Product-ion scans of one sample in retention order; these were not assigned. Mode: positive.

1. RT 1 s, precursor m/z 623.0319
(623.0319, 1000)
(558.0156, 320)
(541.0072, 108)
(540.0038, 978)
(478.9845, 44)
(477.9857, 409)
(475.9896, 225)
(457.9813, 67)
(455.9829, 199)
(415.9667, 150)
(413.9706, 144)
(393.9637, 232)
(353.9464, 45)
(351.9514, 88)
(331.9442, 138)
(329.9476, 48)
(289.9313, 67)
(269.9229, 48)

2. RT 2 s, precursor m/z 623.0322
(623.0316, 1000)
(558.0150, 326)
(541.0063, 104)
(540.0038, 925)
(477.9854, 383)
(475.9899, 245)
(457.9774, 67)
(455.9828, 180)
(415.9665, 142)
(413.9706, 158)
(395.9592, 45)
(393.9631, 224)
(353.9465, 47)
(351.9505, 94)
(333.9397, 45)
(331.9438, 113)
(289.9312, 66)
(287.9353, 46)

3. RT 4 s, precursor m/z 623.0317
(623.0314, 960)
(558.0142, 323)
(541.0073, 106)
(540.0035, 1000)
(478.9847, 45)
(477.9848, 377)
(475.9889, 239)
(457.9793, 60)
(455.9821, 201)
(415.9660, 140)
(413.9699, 141)
(395.9595, 51)
(393.9637, 230)
(353.9467, 44)
(351.9508, 81)
(331.9435, 130)
(329.9487, 41)
(289.9307, 66)

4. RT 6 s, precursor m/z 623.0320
(623.0318, 1000)
(558.0151, 332)
(541.0074, 98)
(540.0043, 943)
(477.9857, 352)
(475.9900, 233)
(457.9782, 58)
(455.9831, 200)
(415.9663, 143)
(413.9713, 143)
(395.9599, 48)
(393.9641, 230)
(373.9574, 47)
(351.9513, 88)
(331.9442, 131)
(290.9153, 48)
(289.9305, 67)
(269.9229, 49)

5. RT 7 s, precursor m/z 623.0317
(623.0315, 1000)
(558.0156, 311)
(541.0081, 110)
(540.0038, 955)
(477.9853, 379)
(475.9884, 220)
(457.9785, 66)
(455.9828, 217)
(415.9653, 144)
(413.9711, 151)
(395.9596, 45)
(393.9637, 216)
(353.9461, 45)
(351.9520, 87)
(333.9386, 45)
(331.9438, 126)
(289.9307, 67)
(287.9345, 46)

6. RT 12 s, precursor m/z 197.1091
(197.1082, 309)
(180.0794, 116)
(169.1120, 178)
(168.9581, 122)
(155.0535, 132)
(154.0495, 1000)
(153.0429, 232)
(150.9448, 695)
(141.1125, 160)
(136.9944, 129)
(132.9327, 637)
(124.9929, 212)
(124.0853, 518)
(116.9573, 184)
(106.9790, 113)
(98.9447, 505)
(98.0302, 331)
(70.0304, 414)

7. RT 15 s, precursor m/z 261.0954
(194.9967, 63)
(185.0165, 47)
(184.9677, 47)
(176.9879, 53)
(168.9978, 46)
(167.0005, 632)
(166.9538, 135)
(158.9741, 49)
(152.9806, 95)
(148.9877, 1000)
(134.9733, 113)
(130.9752, 869)
(118.9914, 104)
(116.9580, 378)
(112.9637, 95)
(100.9780, 45)
(98.9455, 956)
(92.9877, 48)

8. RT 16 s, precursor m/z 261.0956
(202.9800, 54)
(194.9959, 64)
(186.9710, 39)
(184.9702, 53)
(176.9845, 39)
(166.9998, 459)
(166.9559, 55)
(152.9825, 140)
(149.9925, 57)
(148.9878, 849)
(134.9700, 283)
(131.9802, 45)
(130.9753, 1000)
(118.9738, 61)
(116.9577, 361)
(112.9629, 105)
(102.9373, 39)
(98.9445, 944)

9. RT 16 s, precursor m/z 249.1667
(209.0158, 208)
(208.1868, 87)
(191.1604, 73)
(191.0030, 177)
(185.0136, 54)
(166.9997, 385)
(148.9881, 736)
(136.9893, 72)
(134.9726, 110)
(130.9754, 1000)
(119.0599, 61)
(118.9731, 58)
(116.9565, 181)
(112.9591, 59)
(107.0558, 70)
(98.9447, 313)
(93.0389, 58)
(81.0354, 48)

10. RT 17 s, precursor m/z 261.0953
(194.9993, 51)
(184.9665, 38)
(176.9857, 62)
(167.0001, 536)
(166.9541, 69)
(158.9739, 69)
(152.9830, 170)
(148.9879, 936)
(139.9751, 39)
(134.9713, 298)
(131.9769, 66)
(131.0594, 37)
(130.9750, 817)
(118.9730, 42)
(116.9580, 428)
(112.9624, 94)
(99.9511, 36)
(98.9444, 1000)

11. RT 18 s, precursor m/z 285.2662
(213.1092, 86)
(211.1314, 52)
(209.0157, 212)
(191.0029, 362)
(171.0791, 173)
(168.0037, 70)
(167.0001, 567)
(155.0646, 59)
(148.9882, 1000)
(147.0562, 54)
(134.9691, 68)
(130.9753, 938)
(116.9567, 76)
(112.9626, 153)
(107.0553, 57)
(100.9616, 51)
(98.9442, 165)
(95.0540, 51)

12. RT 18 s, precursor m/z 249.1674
(209.0135, 155)
(191.0037, 165)
(187.0111, 39)
(167.0002, 443)
(152.1195, 46)
(148.9877, 1000)
(135.0919, 58)
(134.9714, 38)
(130.9750, 773)
(121.0743, 90)
(119.0576, 51)
(116.9594, 120)
(112.9626, 160)
(107.0577, 96)
(100.9606, 76)
(98.9444, 222)
(91.0216, 77)
(82.9478, 41)

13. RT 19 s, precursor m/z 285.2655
(213.1071, 70)
(209.0153, 316)
(197.1112, 59)
(191.0026, 311)
(171.0810, 99)
(171.0441, 61)
(169.0780, 97)
(166.9998, 437)
(149.9909, 65)
(148.9885, 772)
(147.0575, 69)
(134.9671, 59)
(130.9752, 1000)
(123.0896, 63)
(119.0595, 50)
(112.9618, 74)
(100.9599, 49)
(98.9439, 204)

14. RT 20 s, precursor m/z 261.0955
(223.0367, 55)
(212.9936, 45)
(184.9710, 73)
(176.9867, 105)
(171.0917, 67)
(167.0002, 372)
(152.9828, 170)
(148.9877, 520)
(134.9697, 342)
(130.9755, 570)
(116.9589, 297)
(112.9623, 91)
(111.9995, 66)
(98.9922, 55)
(98.9452, 1000)
(92.9884, 125)

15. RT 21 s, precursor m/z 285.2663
(209.0144, 201)
(197.1111, 52)
(192.0049, 52)
(191.0023, 290)
(189.1052, 49)
(171.0801, 119)
(171.0402, 95)
(167.0002, 429)
(155.0633, 52)
(148.9874, 739)
(147.0553, 56)
(134.9684, 85)
(131.9786, 57)
(130.9747, 1000)
(112.9635, 51)
(105.0393, 47)
(100.9611, 65)
(98.9450, 131)

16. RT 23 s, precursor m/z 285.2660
(213.1056, 72)
(209.0155, 375)
(197.1120, 67)
(191.0024, 322)
(183.0941, 69)
(171.0790, 135)
(171.0593, 77)
(167.0003, 724)
(157.0756, 66)
(155.0615, 112)
(148.9890, 1000)
(147.0558, 91)
(134.9698, 77)
(131.9779, 57)
(130.9751, 1000)
(112.9614, 104)
(100.9609, 64)
(98.9462, 138)

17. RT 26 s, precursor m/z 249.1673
(209.0149, 135)
(208.1882, 140)
(191.0031, 219)
(167.0004, 400)
(155.0053, 79)
(152.1194, 100)
(148.9877, 1000)
(135.0910, 195)
(134.9693, 75)
(130.9756, 728)
(121.0731, 84)
(119.0579, 102)
(118.9732, 68)
(116.9595, 72)
(112.9622, 182)
(100.9611, 69)
(98.9454, 257)
(86.9427, 73)

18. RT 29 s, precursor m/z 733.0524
(679.9924, 23)
(677.9901, 23)
(645.0148, 122)
(644.0100, 1000)
(641.0051, 39)
(624.0522, 21)
(623.0309, 96)
(622.0289, 788)
(602.0308, 71)
(397.0196, 70)
(386.0119, 121)
(377.0081, 500)
(376.6839, 27)
(223.0304, 42)
(166.9995, 153)
(148.9874, 203)
(130.9758, 291)
(115.0093, 67)

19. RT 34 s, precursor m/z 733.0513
(697.9975, 18)
(645.0205, 75)
(644.0101, 1000)
(641.0102, 27)
(623.0286, 100)
(622.0292, 683)
(603.0341, 18)
(602.0201, 89)
(397.0288, 54)
(386.0141, 130)
(377.0085, 479)
(376.7037, 40)
(347.9956, 17)
(223.0325, 21)
(167.0009, 117)
(148.9874, 218)
(130.9753, 209)
(115.0066, 35)

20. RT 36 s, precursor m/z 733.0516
(645.0121, 112)
(644.0111, 1000)
(641.0108, 25)
(624.0333, 37)
(623.0282, 118)
(622.0285, 849)
(602.0192, 103)
(397.0240, 84)
(386.0116, 169)
(378.0126, 33)
(377.0089, 533)
(223.0292, 50)
(185.0115, 26)
(166.9994, 254)
(148.9878, 400)
(130.9755, 340)
(115.0083, 122)
(112.9627, 46)

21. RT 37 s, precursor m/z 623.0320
(623.0316, 1000)
(558.0143, 327)
(541.0070, 101)
(540.0040, 957)
(478.9831, 43)
(477.9850, 370)
(475.9886, 222)
(457.9777, 63)
(455.9827, 202)
(415.9662, 134)
(413.9708, 144)
(393.9634, 234)
(353.9468, 42)
(351.9506, 92)
(331.9438, 123)
(290.9146, 44)
(289.9308, 72)
(287.9346, 43)

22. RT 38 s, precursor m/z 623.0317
(623.0314, 959)
(558.0152, 338)
(541.0067, 100)
(540.0039, 1000)
(477.9853, 386)
(475.9903, 221)
(457.9788, 65)
(455.9837, 202)
(415.9663, 120)
(413.9708, 154)
(393.9638, 245)
(353.9468, 51)
(351.9515, 107)
(331.9436, 134)
(290.9150, 49)
(289.9309, 74)
(287.9349, 50)
(269.9232, 44)

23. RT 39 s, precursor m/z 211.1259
(211.1250, 529)
(183.1282, 278)
(166.1009, 134)
(155.1308, 242)
(154.0499, 1000)
(153.0441, 119)
(149.0352, 109)
(139.1054, 104)
(138.1015, 889)
(134.9993, 163)
(132.9793, 112)
(130.9760, 133)
(122.9956, 205)
(114.0622, 436)
(105.0035, 111)
(98.0291, 479)
(86.0644, 337)
(70.0297, 384)

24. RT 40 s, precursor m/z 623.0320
(623.0314, 1000)
(558.0142, 316)
(541.0072, 99)
(540.0037, 971)
(477.9846, 393)
(475.9895, 227)
(457.9780, 62)
(455.9830, 196)
(415.9653, 131)
(413.9700, 138)
(393.9630, 236)
(353.9470, 48)
(351.9509, 83)
(331.9448, 121)
(291.9261, 45)
(290.9146, 51)
(289.9307, 80)
(287.9351, 47)

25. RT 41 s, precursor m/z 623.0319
(623.0310, 1000)
(558.0149, 337)
(541.0068, 117)
(540.0041, 975)
(477.9843, 361)
(475.9897, 238)
(457.9778, 59)
(455.9829, 190)
(415.9655, 151)
(413.9704, 144)
(395.9593, 54)
(393.9633, 243)
(353.9467, 47)
(351.9512, 88)
(333.9399, 46)
(331.9434, 121)
(289.9302, 67)
(287.9346, 45)

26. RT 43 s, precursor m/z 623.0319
(623.0314, 1000)
(558.0148, 340)
(541.0070, 106)
(540.0034, 972)
(477.9857, 382)
(475.9894, 252)
(457.9784, 71)
(455.9831, 205)
(415.9661, 139)
(413.9698, 158)
(395.9584, 47)
(393.9639, 256)
(373.9560, 48)
(353.9450, 50)
(351.9501, 93)
(331.9433, 131)
(291.9257, 47)
(289.9306, 74)

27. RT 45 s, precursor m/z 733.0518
(677.9775, 26)
(646.0145, 23)
(645.0173, 152)
(644.0104, 1000)
(641.0037, 59)
(624.0187, 24)
(623.0327, 130)
(622.0287, 865)
(602.0224, 83)
(397.0222, 97)
(386.0122, 165)
(377.0087, 512)
(376.7087, 23)
(223.0303, 26)
(167.0006, 171)
(148.9878, 222)
(130.9749, 352)
(115.0081, 43)

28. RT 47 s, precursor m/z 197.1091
(197.1077, 322)
(169.1119, 269)
(155.0531, 153)
(154.0503, 1000)
(152.9814, 100)
(150.9450, 300)
(141.1109, 105)
(134.9706, 170)
(132.9318, 132)
(130.9753, 83)
(124.9915, 216)
(124.0847, 330)
(116.9587, 473)
(100.0453, 94)
(98.9439, 370)
(98.0294, 336)
(72.0470, 187)
(70.0296, 381)

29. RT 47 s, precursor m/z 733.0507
(645.0161, 108)
(644.0116, 1000)
(640.9988, 24)
(624.0369, 27)
(623.0358, 123)
(622.0287, 853)
(602.0207, 69)
(397.0178, 39)
(386.0132, 153)
(377.0087, 490)
(376.7156, 26)
(376.6769, 18)
(223.0354, 51)
(166.9996, 92)
(150.9901, 25)
(148.9877, 350)
(130.9753, 245)
(115.0074, 79)

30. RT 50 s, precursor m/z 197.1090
(197.1098, 419)
(173.9622, 120)
(169.1105, 304)
(154.0494, 1000)
(153.0415, 214)
(150.9437, 287)
(136.9934, 150)
(134.9701, 237)
(132.9324, 199)
(124.9919, 180)
(124.0849, 672)
(116.9578, 239)
(111.9986, 150)
(100.0462, 217)
(98.9448, 408)
(98.0291, 320)
(72.0456, 143)
(70.0298, 463)

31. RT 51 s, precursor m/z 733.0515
(677.9988, 25)
(645.0098, 88)
(644.0104, 1000)
(640.9999, 42)
(623.0312, 200)
(622.0267, 797)
(602.0205, 91)
(397.0223, 40)
(386.0135, 133)
(377.0089, 486)
(376.6785, 44)
(223.0336, 33)
(185.0143, 32)
(166.9999, 201)
(150.9865, 22)
(148.9881, 294)
(130.9754, 231)
(115.0067, 84)

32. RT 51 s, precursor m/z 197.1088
(197.1104, 263)
(169.1127, 269)
(155.0526, 140)
(154.0491, 1000)
(153.0418, 292)
(150.9455, 284)
(141.1129, 166)
(138.9933, 133)
(134.9707, 245)
(132.9317, 158)
(124.9904, 180)
(124.0854, 522)
(116.9574, 330)
(98.9443, 725)
(98.0300, 462)
(72.9028, 111)
(72.0455, 118)
(70.0299, 626)

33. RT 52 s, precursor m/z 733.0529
(645.0106, 84)
(644.0104, 1000)
(641.0098, 50)
(623.0302, 100)
(622.0262, 1000)
(602.0216, 138)
(397.0211, 86)
(386.0148, 134)
(378.0083, 27)
(377.0084, 568)
(376.6924, 35)
(223.0308, 33)
(185.0140, 28)
(167.0010, 207)
(150.9843, 29)
(148.9881, 228)
(130.9755, 373)
(115.0088, 54)

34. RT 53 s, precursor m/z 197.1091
(197.1082, 311)
(169.1117, 386)
(154.0503, 1000)
(153.0424, 247)
(152.9839, 175)
(150.9461, 178)
(134.9978, 110)
(134.9699, 181)
(132.9324, 358)
(124.9926, 275)
(124.0855, 680)
(116.9571, 330)
(100.0447, 192)
(98.9447, 495)
(98.0294, 324)
(72.9018, 112)
(72.0454, 149)
(70.0298, 464)

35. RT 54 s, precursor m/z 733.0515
(697.9982, 47)
(677.9791, 27)
(645.0138, 128)
(644.0099, 813)
(641.0013, 44)
(623.0366, 138)
(622.0288, 1000)
(602.0210, 63)
(397.0201, 69)
(386.0141, 124)
(377.1767, 27)
(377.0089, 529)
(376.7063, 35)
(223.0339, 28)
(166.9997, 188)
(148.9875, 338)
(130.9754, 323)
(115.0091, 89)

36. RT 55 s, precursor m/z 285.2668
(213.1089, 47)
(209.0158, 302)
(197.1115, 87)
(191.0018, 302)
(189.1078, 75)
(171.0797, 45)
(171.0567, 95)
(167.0002, 551)
(152.9825, 44)
(148.9882, 925)
(147.0545, 53)
(130.9750, 1000)
(116.9571, 111)
(112.9615, 114)
(111.9992, 71)
(98.9455, 143)
(95.0548, 60)
(92.9902, 44)

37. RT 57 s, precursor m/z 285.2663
(209.0137, 268)
(197.1102, 59)
(191.0022, 388)
(185.0142, 90)
(171.0793, 108)
(171.0543, 60)
(166.9994, 407)
(152.9831, 74)
(149.9924, 82)
(148.9879, 867)
(147.0563, 75)
(135.0892, 74)
(134.9715, 78)
(131.9776, 77)
(130.9746, 1000)
(112.9620, 140)
(98.9446, 93)
(95.0540, 58)

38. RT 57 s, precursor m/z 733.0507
(697.9886, 44)
(650.0038, 20)
(645.0164, 102)
(644.0119, 1000)
(623.0351, 134)
(622.0287, 959)
(602.0211, 132)
(423.0295, 20)
(397.0231, 75)
(386.0137, 146)
(377.0086, 492)
(376.7095, 32)
(185.0089, 23)
(168.0035, 23)
(167.0006, 230)
(148.9878, 281)
(130.9755, 276)
(115.0076, 59)

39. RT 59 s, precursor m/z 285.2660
(213.1070, 73)
(209.0143, 217)
(191.0019, 464)
(171.0818, 99)
(171.0576, 61)
(169.0761, 51)
(167.0012, 420)
(148.9876, 882)
(147.0541, 49)
(134.9743, 74)
(130.9753, 1000)
(121.0050, 81)
(118.9762, 54)
(112.9615, 121)
(111.9998, 59)
(100.9606, 73)
(98.9455, 128)
(95.0541, 44)

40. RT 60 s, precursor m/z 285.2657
(223.0271, 65)
(209.0140, 235)
(191.0038, 349)
(171.0798, 93)
(171.0594, 54)
(167.0009, 423)
(155.0603, 69)
(152.9822, 100)
(148.9876, 861)
(134.9696, 113)
(131.9781, 68)
(130.9754, 1000)
(118.9737, 114)
(116.9586, 65)
(112.9619, 153)
(111.9979, 71)
(100.9617, 54)
(98.9445, 192)

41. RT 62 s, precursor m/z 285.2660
(243.1580, 57)
(213.1114, 54)
(209.0143, 231)
(197.1131, 49)
(191.0023, 265)
(171.0775, 95)
(171.0585, 74)
(169.0765, 79)
(167.0001, 395)
(148.9878, 1000)
(147.0537, 43)
(134.9693, 57)
(131.9782, 52)
(130.9756, 730)
(121.0745, 44)
(111.9994, 58)
(109.0742, 44)
(98.9443, 147)

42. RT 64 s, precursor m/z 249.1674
(209.0128, 59)
(208.1888, 85)
(191.1579, 110)
(191.0028, 146)
(167.0000, 382)
(148.9877, 1000)
(147.0917, 66)
(135.0926, 60)
(130.9752, 960)
(124.9919, 55)
(121.0750, 64)
(116.9584, 63)
(112.9611, 90)
(107.0576, 84)
(105.0401, 83)
(100.9601, 92)
(98.9449, 322)
(95.0549, 81)

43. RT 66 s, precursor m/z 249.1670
(209.0156, 212)
(208.1874, 257)
(191.0018, 275)
(167.0009, 504)
(148.9881, 955)
(136.9906, 155)
(135.0908, 212)
(130.9751, 1000)
(124.0598, 80)
(121.0722, 104)
(116.9593, 106)
(112.9630, 433)
(109.0693, 82)
(107.0583, 90)
(100.9600, 90)
(98.9436, 267)
(93.0376, 90)
(91.0231, 90)

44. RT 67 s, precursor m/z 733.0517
(677.9868, 29)
(645.0197, 97)
(644.0109, 1000)
(641.0037, 60)
(623.0312, 151)
(622.0281, 974)
(603.0270, 26)
(602.0217, 101)
(397.0198, 99)
(387.0191, 28)
(386.0142, 182)
(377.0066, 519)
(376.6933, 28)
(367.0121, 32)
(167.0016, 187)
(148.9880, 372)
(130.9757, 304)
(115.0076, 117)

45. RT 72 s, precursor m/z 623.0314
(623.0312, 1000)
(558.0151, 333)
(541.0059, 108)
(540.0038, 998)
(477.9852, 388)
(475.9890, 228)
(457.9782, 65)
(455.9821, 187)
(415.9654, 133)
(413.9702, 154)
(393.9631, 219)
(353.9468, 50)
(351.9511, 81)
(331.9431, 121)
(291.9262, 45)
(290.9160, 44)
(289.9301, 72)
(287.9351, 49)

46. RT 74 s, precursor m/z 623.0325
(623.0313, 1000)
(558.0148, 343)
(541.0068, 121)
(540.0040, 984)
(477.9853, 419)
(475.9893, 250)
(457.9785, 72)
(455.9820, 208)
(415.9659, 137)
(413.9710, 154)
(395.9597, 46)
(393.9637, 236)
(353.9464, 55)
(351.9512, 102)
(331.9438, 133)
(291.9257, 46)
(289.9304, 79)
(287.9341, 53)

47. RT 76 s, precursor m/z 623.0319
(623.0313, 1000)
(558.0151, 299)
(541.0061, 111)
(540.0040, 963)
(478.9830, 46)
(477.9855, 376)
(475.9902, 223)
(457.9790, 58)
(455.9829, 214)
(415.9657, 136)
(413.9711, 164)
(393.9636, 233)
(351.9506, 91)
(333.9399, 46)
(331.9438, 121)
(329.9474, 48)
(289.9308, 74)
(269.9230, 44)

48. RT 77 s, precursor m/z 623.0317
(623.0313, 990)
(558.0146, 329)
(541.0061, 109)
(540.0038, 1000)
(477.9852, 376)
(475.9893, 233)
(457.9800, 70)
(455.9830, 204)
(415.9661, 154)
(413.9699, 150)
(395.9583, 44)
(393.9640, 252)
(353.9475, 51)
(351.9512, 98)
(331.9438, 129)
(290.9152, 46)
(289.9303, 78)
(269.9231, 45)

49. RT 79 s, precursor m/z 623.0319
(623.0319, 1000)
(558.0150, 331)
(541.0059, 99)
(540.0040, 968)
(477.9854, 383)
(475.9895, 227)
(457.9793, 67)
(455.9825, 207)
(415.9663, 143)
(413.9704, 163)
(393.9637, 250)
(353.9464, 52)
(351.9507, 90)
(331.9442, 110)
(290.9144, 47)
(289.9317, 78)
(287.9348, 48)
(269.9227, 49)

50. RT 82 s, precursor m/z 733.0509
(697.9883, 33)
(645.0143, 128)
(644.0103, 1000)
(641.0003, 63)
(623.0340, 147)
(622.0289, 849)
(603.0278, 22)
(602.0231, 89)
(397.0206, 50)
(386.0132, 171)
(379.0046, 22)
(377.0090, 575)
(376.7101, 38)
(167.0001, 229)
(148.9877, 259)
(130.9748, 314)
(115.0075, 77)
(112.9621, 23)

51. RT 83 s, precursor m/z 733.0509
(697.9800, 24)
(645.0140, 82)
(644.0113, 867)
(641.0080, 23)
(624.0307, 28)
(623.0288, 124)
(622.0278, 1000)
(602.0201, 78)
(397.0250, 86)
(386.0123, 150)
(377.1944, 21)
(377.0069, 513)
(376.7057, 25)
(376.6648, 21)
(167.0005, 205)
(148.9881, 297)
(130.9747, 310)
(115.0081, 109)

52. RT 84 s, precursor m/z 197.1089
(197.1113, 255)
(169.1109, 384)
(154.0499, 1000)
(153.0416, 153)
(150.9435, 247)
(141.1124, 121)
(136.9927, 128)
(134.9685, 116)
(132.9324, 220)
(124.9923, 247)
(124.0849, 447)
(116.9588, 341)
(100.0460, 175)
(98.9442, 488)
(98.0297, 347)
(72.9028, 116)
(72.0459, 121)
(70.0303, 574)

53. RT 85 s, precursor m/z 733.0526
(697.9979, 38)
(645.0150, 76)
(644.0117, 994)
(641.5012, 40)
(641.0048, 73)
(624.0453, 41)
(623.0309, 186)
(622.0282, 1000)
(602.0198, 120)
(397.0221, 91)
(386.0152, 195)
(378.0054, 26)
(377.0079, 534)
(223.0295, 26)
(167.0004, 182)
(148.9880, 350)
(130.9752, 305)
(115.0080, 66)

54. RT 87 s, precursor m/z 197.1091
(197.1093, 165)
(169.1118, 225)
(155.0510, 105)
(155.0086, 83)
(154.0504, 1000)
(153.0409, 168)
(150.9443, 242)
(141.1147, 107)
(134.9709, 177)
(132.9329, 131)
(124.9933, 173)
(124.0855, 365)
(116.9588, 291)
(100.0448, 143)
(98.9439, 511)
(98.0288, 231)
(72.9028, 112)
(70.0302, 300)

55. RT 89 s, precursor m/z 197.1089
(197.1089, 177)
(180.0817, 77)
(169.1114, 207)
(155.0541, 151)
(155.0074, 133)
(154.0500, 1000)
(153.0426, 247)
(152.9837, 99)
(134.9713, 266)
(132.9322, 154)
(124.9920, 169)
(124.0853, 428)
(116.9578, 284)
(100.0461, 104)
(98.9444, 587)
(98.0291, 396)
(72.0465, 92)
(70.0296, 312)

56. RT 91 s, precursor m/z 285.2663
(209.0163, 198)
(199.1284, 44)
(191.0022, 363)
(185.0114, 65)
(183.0965, 58)
(171.0792, 54)
(171.0466, 48)
(166.9996, 438)
(152.9834, 54)
(148.9879, 721)
(147.0572, 67)
(130.9751, 1000)
(116.9583, 52)
(112.9639, 107)
(107.0578, 45)
(98.9447, 212)
(93.0376, 75)
(89.0262, 45)

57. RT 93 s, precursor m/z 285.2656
(209.0130, 145)
(197.1143, 66)
(191.0019, 507)
(171.0797, 64)
(171.0443, 54)
(169.0784, 65)
(166.9999, 498)
(152.9827, 65)
(148.9877, 962)
(147.0569, 50)
(135.0912, 53)
(134.9702, 70)
(130.9752, 1000)
(116.9586, 83)
(112.9622, 97)
(109.0705, 48)
(100.9606, 53)
(98.9447, 173)

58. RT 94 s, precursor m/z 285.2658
(213.1096, 95)
(209.0139, 260)
(192.0043, 62)
(191.0036, 357)
(171.0532, 56)
(167.0005, 483)
(157.0769, 56)
(148.9882, 961)
(135.0913, 41)
(134.9703, 83)
(131.9788, 48)
(130.9755, 1000)
(116.9567, 68)
(115.0467, 46)
(112.9610, 122)
(100.9610, 56)
(98.9438, 244)
(95.0546, 70)

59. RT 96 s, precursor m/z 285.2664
(213.1081, 108)
(209.0142, 175)
(197.1113, 58)
(191.0026, 397)
(185.0153, 80)
(171.0783, 81)
(171.0447, 95)
(169.0788, 57)
(166.9999, 496)
(149.9936, 54)
(148.9875, 1000)
(147.0602, 68)
(134.9698, 69)
(131.0577, 67)
(130.9751, 945)
(116.9584, 147)
(112.9638, 207)
(98.9452, 219)

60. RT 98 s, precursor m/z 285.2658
(213.1066, 72)
(209.0164, 252)
(197.1130, 61)
(191.0026, 221)
(171.0780, 106)
(166.9994, 613)
(152.9830, 59)
(148.9874, 942)
(147.0609, 58)
(134.9680, 86)
(131.9779, 71)
(130.9754, 1000)
(118.9748, 55)
(112.9632, 58)
(98.9445, 186)
(95.0533, 56)
(93.0388, 71)
(86.9417, 54)

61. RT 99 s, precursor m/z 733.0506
(677.9874, 23)
(645.0147, 81)
(644.0092, 912)
(640.9995, 57)
(623.0322, 142)
(622.0275, 1000)
(602.0218, 58)
(397.0234, 94)
(386.0141, 147)
(377.0080, 632)
(376.6873, 36)
(223.0324, 63)
(185.0102, 26)
(167.0013, 157)
(149.9921, 27)
(148.9885, 298)
(130.9754, 232)
(115.0089, 73)

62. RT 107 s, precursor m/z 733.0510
(697.9934, 46)
(677.9873, 29)
(645.0178, 101)
(644.0118, 950)
(640.9975, 45)
(623.0314, 146)
(622.0300, 1000)
(602.0233, 131)
(540.0023, 30)
(397.0224, 81)
(386.0148, 183)
(377.0091, 479)
(376.7090, 48)
(223.0300, 34)
(167.0000, 238)
(148.9878, 372)
(130.9754, 214)
(115.0079, 45)

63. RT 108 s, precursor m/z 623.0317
(623.0317, 1000)
(558.0149, 317)
(541.0056, 96)
(540.0042, 964)
(477.9856, 385)
(475.9897, 240)
(457.9799, 65)
(455.9822, 193)
(415.9665, 151)
(413.9705, 153)
(395.9590, 47)
(393.9634, 236)
(353.9454, 49)
(351.9506, 91)
(331.9438, 118)
(290.9146, 49)
(289.9301, 72)
(287.9345, 50)

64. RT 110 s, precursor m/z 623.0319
(623.0316, 990)
(558.0156, 331)
(541.0060, 107)
(540.0046, 1000)
(477.9861, 376)
(475.9901, 224)
(457.9787, 63)
(455.9828, 205)
(415.9659, 143)
(413.9704, 141)
(395.9606, 52)
(393.9633, 236)
(373.9576, 46)
(353.9479, 48)
(351.9522, 89)
(331.9433, 128)
(289.9311, 77)
(287.9341, 50)

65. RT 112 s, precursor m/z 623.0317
(623.0315, 1000)
(558.0150, 318)
(541.0065, 109)
(540.0040, 979)
(477.9854, 359)
(475.9898, 222)
(457.9791, 67)
(455.9828, 196)
(415.9660, 138)
(413.9705, 142)
(395.9601, 49)
(393.9638, 228)
(353.9475, 53)
(351.9514, 80)
(331.9440, 118)
(291.9267, 54)
(290.9159, 45)
(289.9310, 70)

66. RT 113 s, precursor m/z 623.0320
(623.0317, 1000)
(558.0150, 308)
(541.0067, 103)
(540.0040, 950)
(478.9836, 44)
(477.9853, 369)
(475.9902, 222)
(457.9784, 66)
(455.9820, 175)
(415.9662, 130)
(413.9702, 152)
(393.9635, 230)
(353.9472, 43)
(351.9506, 94)
(333.9389, 46)
(331.9431, 134)
(329.9467, 43)
(289.9306, 68)

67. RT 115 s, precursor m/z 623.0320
(623.0315, 1000)
(558.0154, 342)
(541.0057, 105)
(540.0040, 978)
(477.9852, 389)
(475.9902, 233)
(457.9803, 74)
(455.9828, 214)
(415.9662, 143)
(413.9710, 173)
(393.9635, 252)
(373.9563, 49)
(353.9473, 51)
(351.9510, 105)
(333.9397, 54)
(331.9438, 143)
(289.9304, 75)
(269.9228, 50)

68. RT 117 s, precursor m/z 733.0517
(697.9943, 45)
(645.0098, 56)
(644.0115, 771)
(641.0045, 53)
(624.0359, 27)
(623.0340, 133)
(622.0282, 1000)
(602.0261, 97)
(387.2376, 23)
(386.0141, 160)
(378.0063, 23)
(377.0085, 444)
(376.7026, 23)
(223.0273, 38)
(166.9999, 114)
(148.9886, 293)
(130.9758, 356)
(115.0081, 65)

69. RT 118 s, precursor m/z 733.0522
(645.0066, 106)
(644.0101, 870)
(641.0042, 52)
(623.0310, 107)
(622.0294, 1000)
(602.0201, 94)
(397.0193, 65)
(386.0136, 150)
(377.0088, 503)
(376.7005, 30)
(223.0310, 43)
(169.0034, 21)
(167.0009, 190)
(150.9935, 21)
(148.9874, 235)
(130.9752, 334)
(118.9737, 23)
(115.0091, 70)

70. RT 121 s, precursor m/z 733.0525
(697.9868, 44)
(645.0139, 77)
(644.0120, 909)
(640.9998, 44)
(624.0384, 48)
(623.0302, 164)
(622.0289, 1000)
(602.0251, 81)
(397.0216, 78)
(386.0147, 122)
(377.0095, 438)
(376.6989, 43)
(376.6768, 39)
(223.0313, 60)
(167.0000, 186)
(148.9886, 319)
(130.9748, 314)
(115.0089, 77)

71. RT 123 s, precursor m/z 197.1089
(197.1069, 386)
(195.0923, 124)
(169.1118, 343)
(155.0547, 156)
(154.0510, 1000)
(153.0444, 186)
(152.9833, 151)
(150.9436, 252)
(134.9698, 110)
(132.9337, 133)
(124.9915, 206)
(124.0856, 427)
(116.9583, 261)
(100.0451, 250)
(98.9451, 662)
(98.0289, 442)
(92.9877, 89)
(70.0302, 470)

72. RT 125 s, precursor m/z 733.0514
(698.0020, 43)
(677.9931, 37)
(645.0087, 70)
(644.0110, 822)
(641.0012, 90)
(624.0357, 48)
(623.0369, 179)
(622.0289, 1000)
(602.0198, 121)
(397.0218, 84)
(386.0162, 244)
(377.0088, 635)
(376.6966, 48)
(223.0351, 39)
(167.0013, 187)
(148.9880, 245)
(130.9751, 323)
(115.0091, 58)

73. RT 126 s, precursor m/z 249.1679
(209.0158, 116)
(208.1865, 108)
(191.1599, 62)
(191.0034, 122)
(166.9999, 427)
(148.9876, 756)
(136.9917, 62)
(134.9977, 101)
(130.9752, 1000)
(124.9924, 105)
(124.0866, 54)
(121.0722, 88)
(118.9733, 69)
(116.9574, 185)
(112.9616, 161)
(105.0392, 71)
(98.9447, 340)
(95.0552, 80)

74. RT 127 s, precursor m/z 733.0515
(677.9865, 32)
(645.0113, 122)
(644.0109, 937)
(641.0105, 52)
(624.0290, 42)
(623.0369, 156)
(622.0294, 1000)
(602.0281, 116)
(397.0219, 81)
(386.0158, 166)
(377.0086, 620)
(376.6921, 49)
(167.0003, 250)
(150.9840, 41)
(148.9887, 303)
(130.9756, 372)
(115.0086, 58)
(112.9637, 35)

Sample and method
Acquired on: impact HD
Sample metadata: run type: pooled QC
Study: Human Skin Microbiome Isolates
